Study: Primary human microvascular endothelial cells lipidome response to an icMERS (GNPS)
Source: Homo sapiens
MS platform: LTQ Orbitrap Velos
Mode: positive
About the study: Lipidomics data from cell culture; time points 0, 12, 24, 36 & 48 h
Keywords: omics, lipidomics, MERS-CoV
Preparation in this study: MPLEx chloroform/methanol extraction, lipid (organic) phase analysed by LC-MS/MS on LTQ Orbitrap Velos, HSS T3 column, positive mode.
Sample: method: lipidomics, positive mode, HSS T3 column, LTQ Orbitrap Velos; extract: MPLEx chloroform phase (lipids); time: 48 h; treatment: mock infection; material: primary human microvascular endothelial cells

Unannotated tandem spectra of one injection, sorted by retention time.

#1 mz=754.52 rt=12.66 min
mz	I(rel)
121.0642	19
131.0698	11
133.0854	100
134.0888	25
147.0799	15
148.0831	8
149.0953	6
165.0904	19
166.0939	9
177.1113	20
178.1150	7
227.1997	36
233.1891	40
234.1925	32
235.1957	10
277.2153	49
278.2184	49
279.2217	21

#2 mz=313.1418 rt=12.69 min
mz	I(rel)
91.0537	6
95.0848	3
107.0486	12
121.0279	3
135.0800	52
149.0227	6
149.0592	40
149.0957	4
163.0748	9
163.1111	30
191.1060	100
215.1421	5
270.2781	9
271.2815	3
284.2938	52
285.2973	22
295.1679	3
313.1384	5

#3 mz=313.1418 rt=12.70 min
mz	I(rel)
91.0903	26
135.0886	35
149.0470	30
169.1448	4
183.1466	6
184.1812	5
191.1288	83
205.0435	100
215.2188	7
239.0280	15
253.1395	6
257.1776	8
267.2067	4
277.2768	4
281.2109	4
284.3400	25
285.3048	15
295.2484	28

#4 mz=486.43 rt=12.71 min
mz	I(rel)
347.2056	4
359.2741	2
360.1845	4
374.2999	13
441.3419	10
468.2800	8
469.1818	100
477.4506	2

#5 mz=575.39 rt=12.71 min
mz	I(rel)
121.0643	10
131.0697	4
133.0854	66
165.0904	25
177.1114	27
209.1163	17
211.1322	4
221.1377	7
233.1889	13
259.2043	5
277.2152	50
315.1792	8
321.2413	21
359.2051	7
403.2310	83
406.3262	6
471.3309	5
515.3556	100

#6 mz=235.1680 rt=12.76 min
mz	I(rel)
97.1005	4
113.0591	3
123.0436	5
135.0800	3
137.0593	7
147.0800	4
149.0591	4
151.0748	20
161.0956	8
165.0905	25
175.1111	6
177.0904	3
179.1060	12
189.1634	3
193.1216	6
207.1736	5
217.1581	9
235.1682	100

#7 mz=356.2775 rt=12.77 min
mz	I(rel)
227.1201	100
288.2644	2
300.1944	2
311.3087	2
320.2581	5
321.2912	3
339.2150	69

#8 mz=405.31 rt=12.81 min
mz	I(rel)
155.1174	4
169.1330	20
170.1408	72
187.1433	2
219.1370	8
291.1932	8
292.1897	3
303.1804	86
321.1909	7
375.2502	46
405.3055	100

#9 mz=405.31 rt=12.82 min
mz	I(rel)
155.1062	2
169.1579	14
170.1434	34
187.1455	3
292.2085	2
303.1643	100
303.8591	3
375.2375	85
375.9029	3
387.2898	11

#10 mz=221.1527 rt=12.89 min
mz	I(rel)
107.0486	3
119.0486	5
123.0436	3
133.0643	7
135.0799	7
137.0593	8
147.0800	26
149.0592	4
149.0956	3
151.0748	20
161.0956	4
165.0539	3
165.0905	21
175.1111	9
179.1060	6
193.1217	6
203.1423	8
221.1526	100

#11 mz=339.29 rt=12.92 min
mz	I(rel)
109.0992	3
123.1479	2
149.0992	4
151.1079	9
165.1688	2
197.2231	3
217.1090	24
269.2374	4
275.3420	6
283.1384	35
285.2628	4
293.2166	7
303.2572	13
321.2381	100
322.2138	2

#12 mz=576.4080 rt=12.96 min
mz	I(rel)
121.0644	25
122.0669	7
133.0853	100
134.0886	28
147.0801	9
165.0905	33
166.0933	12
177.1115	25
209.1168	12
210.1198	6
233.1889	29
234.1928	27
260.2079	9
277.2150	48
278.2183	71
322.2422	7
448.2594	9
560.3840	10

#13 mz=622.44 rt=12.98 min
mz	I(rel)
121.0642	29
122.0676	13
133.0854	100
134.0888	34
135.0895	11
147.0800	18
148.0830	9
165.0904	30
166.0938	17
177.1114	22
227.1998	19
233.1891	44
234.1924	40
235.1960	18
277.2153	51
278.2184	59
279.2216	36
566.2092	9

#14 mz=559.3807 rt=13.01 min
mz	I(rel)
119.0489	3
121.0642	56
131.0695	3
133.0854	91
140.1431	2
147.0799	23
149.0954	10
163.1114	5
165.0904	45
177.1113	16
177.1267	2
191.1051	5
193.1214	3
209.1167	14
233.1890	90
259.2040	5
275.2359	4
277.2152	100

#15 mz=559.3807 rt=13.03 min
mz	I(rel)
133.0659	13
177.0921	13
221.1659	7
235.0925	9
255.1517	11
277.1682	55
309.1573	7
321.1813	25
323.1604	8
359.2326	8
403.3040	6
447.2304	100
471.2850	22
514.3495	9
515.3830	20
516.3587	16
541.2534	14
550.5265	10

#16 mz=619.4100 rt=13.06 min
mz	I(rel)
121.0642	20
131.0698	7
133.0854	100
147.0800	11
165.0904	37
175.0957	5
177.1114	34
191.1059	7
209.1164	19
211.1320	5
221.1375	7
233.1890	39
259.2048	7
277.2152	99
321.2411	16
359.2052	6
447.2570	29
559.3825	22

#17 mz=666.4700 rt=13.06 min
mz	I(rel)
121.0643	19
122.0677	8
131.0697	7
133.0854	100
134.0886	27
135.0896	9
147.0799	13
165.0902	20
166.0933	9
177.1113	25
178.1150	10
209.1166	8
233.1893	29
234.1926	27
235.1957	11
277.2153	45
278.2185	46
279.2216	29

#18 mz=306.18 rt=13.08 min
mz	I(rel)
91.0535	7
92.0568	3
212.2364	6
213.2399	11
214.2437	1
222.1229	10
223.1068	5
306.1800	100

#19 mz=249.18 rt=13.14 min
mz	I(rel)
109.1348	8
123.1125	8
133.1583	6
135.0704	11
137.1241	4
149.1304	11
151.1025	12
161.1450	90
163.1353	5
165.1241	17
175.1239	23
176.1154	100
179.1366	13
189.1463	3
191.1572	5
203.2098	6
221.1895	5
231.1876	50

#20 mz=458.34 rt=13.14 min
mz	I(rel)
103.0383	36
121.0642	31
133.0853	56
147.0800	7
165.0904	56
177.1116	11
209.1164	27
227.1267	8
233.1878	2
247.2049	14
271.1532	5
277.2148	6
291.2308	26
315.1788	100
329.1588	6
335.2560	3
441.3193	14

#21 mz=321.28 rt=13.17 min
mz	I(rel)
119.1049	27
139.0937	17
149.0801	6
151.1681	9
203.1118	44
209.1676	10
219.2191	5
221.2798	6
233.2189	15
235.2121	5
237.2265	5
243.1477	28
261.2397	6
263.2643	9
265.1930	6
275.2257	11
285.2378	16
303.2477	100

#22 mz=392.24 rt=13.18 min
mz	I(rel)
207.1115	2
289.1773	3
290.1811	10
306.1803	9
307.1833	29
308.1948	87
374.2415	46
392.2455	100

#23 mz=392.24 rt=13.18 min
mz	I(rel)
289.2460	3
290.1732	11
306.2181	5
307.2248	13
308.2236	46
309.2323	5
364.2665	2
374.2789	100
375.2313	5

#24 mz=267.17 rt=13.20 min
mz	I(rel)
99.0290	8
109.1120	3
123.1293	2
155.0374	21
209.1660	5
211.0934	100
231.2115	5
249.2141	18

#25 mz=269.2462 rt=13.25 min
mz	I(rel)
81.1042	2
109.1240	38
123.1231	37
125.1592	2
127.1432	40
137.1693	27
149.1719	7
151.1836	6
163.1884	14
167.1692	3
177.1922	10
191.2377	16
193.1862	5
207.2318	7
209.1845	3
213.1772	4
233.2654	100
251.2538	39

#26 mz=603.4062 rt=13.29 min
mz	I(rel)
93.0692	5
119.0484	5
119.0848	4
121.0642	62
131.0694	3
133.0853	55
135.0798	6
135.1161	4
140.1428	5
147.0798	34
149.0955	14
163.1112	7
165.0903	27
177.1114	6
177.1263	7
209.1158	3
233.1889	100
277.2149	55

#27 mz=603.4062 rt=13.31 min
mz	I(rel)
133.0543	18
175.1046	9
177.1089	22
221.1658	11
233.2417	9
235.1426	10
265.1465	15
277.2336	50
279.1736	12
299.1673	13
303.2705	10
309.1844	15
321.2699	62
490.7001	8
491.3529	100
515.3782	44
559.4505	34
585.5137	11

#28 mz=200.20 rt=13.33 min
mz	I(rel)
73.9848	5
85.0207	5
95.0340	4
98.0889	7
111.0980	9
124.9550	4
130.0558	5
140.0459	10
142.0544	5
154.1689	8
156.1857	8
158.1747	5
159.1058	11
163.1819	11
165.2012	22
172.1559	30
183.1876	100
198.1300	11

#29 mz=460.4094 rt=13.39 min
mz	I(rel)
140.1041	15
227.1799	44
228.2152	10
300.8312	4
321.2461	34
339.2202	4
347.2998	7
348.2979	100
349.3329	11
397.3225	4
403.4352	6
404.2862	11
414.2393	4
415.3219	7
425.3423	5
442.3300	35
443.2897	67
451.4733	7

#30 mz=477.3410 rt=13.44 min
mz	I(rel)
365.3308	3
389.4366	3
390.2351	100
417.3510	3
419.3669	6
432.4014	3
441.3832	2
459.3961	17
460.3720	5

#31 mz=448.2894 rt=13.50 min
mz	I(rel)
390.2539	100
403.3524	2
430.3809	6
431.3044	5
439.6840	10

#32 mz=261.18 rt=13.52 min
mz	I(rel)
89.1096	9
107.0517	25
123.0924	5
135.0490	12
139.1750	5
149.1619	21
175.1562	6
177.1419	35
187.2026	12
189.2246	5
191.1280	99
201.2529	9
203.2225	18
205.1884	25
215.1961	6
219.1605	8
233.2057	11
243.1992	100

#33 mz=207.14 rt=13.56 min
mz	I(rel)
57.0865	18
67.0934	2
101.0717	21
109.1442	48
121.1474	8
123.0891	50
132.1418	2
135.1691	11
137.1350	35
149.1470	31
151.1566	77
161.1033	15
163.1310	24
165.1963	14
175.0793	5
179.1518	17
189.1755	100
190.1326	2

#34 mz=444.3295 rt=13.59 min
mz	I(rel)
121.0643	35
133.0854	52
147.0800	7
165.0905	50
177.1114	11
209.1165	25
227.1272	7
233.1891	17
271.1526	6
277.2152	29
315.1790	100
321.2418	3
427.3036	10

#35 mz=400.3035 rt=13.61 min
mz	I(rel)
98.9839	11
101.0954	15
102.0996	6
121.0642	18
125.0003	6
133.0855	20
143.0095	15
165.0901	25
199.0723	100
200.0759	49
209.1153	9
231.0739	7
271.1529	64
287.1419	8
300.1658	15
343.7804	5

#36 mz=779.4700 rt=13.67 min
mz	I(rel)
523.5386	20
594.5574	18
602.9366	14
649.3831	16
671.3821	14
678.9402	22
679.6812	100
716.3384	30
719.3927	35
721.3853	24
735.5197	18
743.3766	16
744.2184	17
749.3984	29
761.6736	61
762.5457	94
770.7496	73
771.7111	14

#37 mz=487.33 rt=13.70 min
mz	I(rel)
121.0642	5
133.0853	19
165.0904	12
177.1110	4
209.1161	9
227.1268	3
233.1886	3
236.0987	3
271.1510	3
277.2156	10
315.1787	100
321.2431	3
384.1134	5
402.1250	6
427.3030	36
470.1867	4

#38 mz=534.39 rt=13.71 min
mz	I(rel)
121.0642	18
133.0853	100
134.0886	37
165.0904	35
166.0935	20
177.1112	27
178.1148	19
209.1166	19
233.1893	17
234.1924	20
277.2151	39
278.2187	46
279.2214	39
323.2474	16
404.2343	43
405.2362	75
517.3614	81
534.3858	14

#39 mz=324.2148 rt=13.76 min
mz	I(rel)
109.1333	2
123.1074	4
151.1308	2
184.1904	3
205.2127	3
212.2258	3
264.3137	3
267.2083	2
268.1778	7
279.1257	100
288.3314	8
296.3328	6
305.2748	4
306.3368	47
307.2966	63

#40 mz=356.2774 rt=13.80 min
mz	I(rel)
227.0899	100
300.1988	2
320.2693	4
339.2433	70

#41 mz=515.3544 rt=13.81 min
mz	I(rel)
133.0880	8
177.1312	7
209.1123	5
211.1520	3
221.1198	3
233.2180	3
277.2288	16
279.1500	5
297.1663	3
303.2577	4
315.2034	5
321.2497	32
359.2129	3
403.2333	100
409.2339	3
427.3163	7
471.3570	6
497.4835	3

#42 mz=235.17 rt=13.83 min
mz	I(rel)
69.0700	14
83.1064	15
97.1067	28
111.0852	14
113.1272	9
123.1531	12
135.0462	9
137.0644	19
151.0887	58
161.1101	13
165.1135	76
175.1973	14
177.0891	7
179.0856	50
189.1507	17
193.1199	24
207.1893	20
217.1321	100

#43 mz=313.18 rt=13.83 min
mz	I(rel)
107.0486	5
135.0799	20
149.0592	10
163.0747	7
163.1112	30
191.1059	100
270.2778	3
284.2937	17
285.2973	7
295.1680	2
313.1788	3

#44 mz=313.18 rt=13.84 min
mz	I(rel)
135.0497	11
149.0504	3
163.1292	2
191.1178	100
257.2077	3
284.3095	10
285.3028	5
295.1917	14

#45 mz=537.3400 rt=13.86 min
mz	I(rel)
281.2026	13
425.4004	11
437.3546	22
449.3962	7
463.5266	7
474.8741	32
477.3555	14
479.4364	16
481.2320	7
484.3485	9
501.4565	7
504.1252	23
505.4659	7
519.4973	69
520.3290	100
528.3702	30
528.9780	17
531.0386	7

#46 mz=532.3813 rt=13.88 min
mz	I(rel)
121.0643	34
122.0678	12
133.0853	100
134.0887	27
165.0904	40
166.0936	23
177.1111	27
178.1154	11
209.1164	20
210.1198	13
233.1889	24
234.1928	29
277.2149	39
278.2183	68
322.2453	9
403.2310	13
404.2347	28
516.3592	19

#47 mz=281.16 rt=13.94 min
mz	I(rel)
109.1001	4
123.1061	6
137.1258	4
149.0467	12
150.0839	12
151.0109	15
165.1527	4
179.2144	3
205.0628	23
206.1138	45
207.0784	100
223.2330	9
225.1520	4
235.1834	10
239.2245	3
245.2021	21
263.1906	84
264.2923	3

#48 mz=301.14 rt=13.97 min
mz	I(rel)
123.1167	1
140.1429	27
141.1463	5
149.0591	3
158.8239	1
217.1219	1
220.0188	1
231.1355	1
263.7325	8
264.2336	7
264.7365	1
283.2059	1
292.2666	1
301.1396	100

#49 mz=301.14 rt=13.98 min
mz	I(rel)
140.1660	100
141.1785	28
149.0958	19
179.1175	6
187.2048	7
201.1569	13
217.2422	12
227.2357	6
231.1692	8
243.2991	13
245.2971	7
255.2543	7
259.2786	6
264.0287	57
264.7867	7
283.2307	57
292.0286	16
292.9168	6

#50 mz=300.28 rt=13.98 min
mz	I(rel)
123.1164	1
140.1428	40
141.1459	2
263.7320	17
264.2345	5
291.7641	2
300.2764	100

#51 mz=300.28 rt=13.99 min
mz	I(rel)
140.1428	100
239.2069	3
240.2118	4
244.2808	5
263.8864	59
282.2918	18
283.2908	12
291.9330	19

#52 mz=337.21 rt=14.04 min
mz	I(rel)
109.1490	5
123.1289	5
125.1184	5
177.1991	7
179.1296	4
195.1877	6
209.1796	8
223.2142	6
235.1689	6
251.2575	7
277.2357	4
279.1476	4
281.1755	16
283.2748	6
291.2908	4
301.2653	32
319.3115	100
320.3128	9

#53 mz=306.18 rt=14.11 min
mz	I(rel)
123.0999	21
124.0967	7
149.1102	5
166.2175	9
183.1681	35
222.1936	88
223.1377	100
232.0667	5
250.3047	27
271.2534	8
278.1812	6
287.3074	10
288.3323	71
289.2502	10

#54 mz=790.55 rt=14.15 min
mz	I(rel)
227.1867	30
359.2685	4
605.5725	44
729.5500	2
773.5098	100

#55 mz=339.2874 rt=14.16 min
mz	I(rel)
149.0290	3
151.1602	7
197.2329	3
217.1462	20
251.2291	2
265.2776	2
269.2385	3
275.3001	5
283.1705	27
285.3015	4
303.2976	11
321.3225	100
322.2498	3

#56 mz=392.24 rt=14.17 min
mz	I(rel)
290.1805	1
306.1801	14
307.1831	43
308.1855	56
309.1693	1
364.2476	2
374.2413	3
392.2430	100

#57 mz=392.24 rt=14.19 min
mz	I(rel)
223.0950	3
224.1198	4
225.1404	2
289.1803	3
290.1852	5
306.2320	30
307.2138	100
308.1781	92
309.1352	14
363.2826	5
364.2420	4
374.2213	27

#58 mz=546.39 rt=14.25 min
mz	I(rel)
235.1104	3
277.1596	3
417.1988	13
528.5386	7
529.4142	100
537.9714	10

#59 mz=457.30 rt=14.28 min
mz	I(rel)
239.2703	3
255.2217	3
309.3533	3
313.2290	5
355.2957	4
383.3435	4
394.4325	5
397.3416	5
399.2493	100
401.2207	8
411.2758	4
412.3800	3
421.4806	4
425.3152	3
438.4079	2
439.3295	28
440.3605	11
457.3063	22

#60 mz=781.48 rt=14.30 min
mz	I(rel)
390.3314	72
391.3301	9
392.3618	7
461.3113	7
679.5282	15
688.5922	17
705.6547	7
718.6591	8
721.5641	10
722.5439	8
723.5220	15
735.5565	11
746.2968	19
751.8638	19
763.5444	57
764.6330	100
772.1609	16
773.2101	14
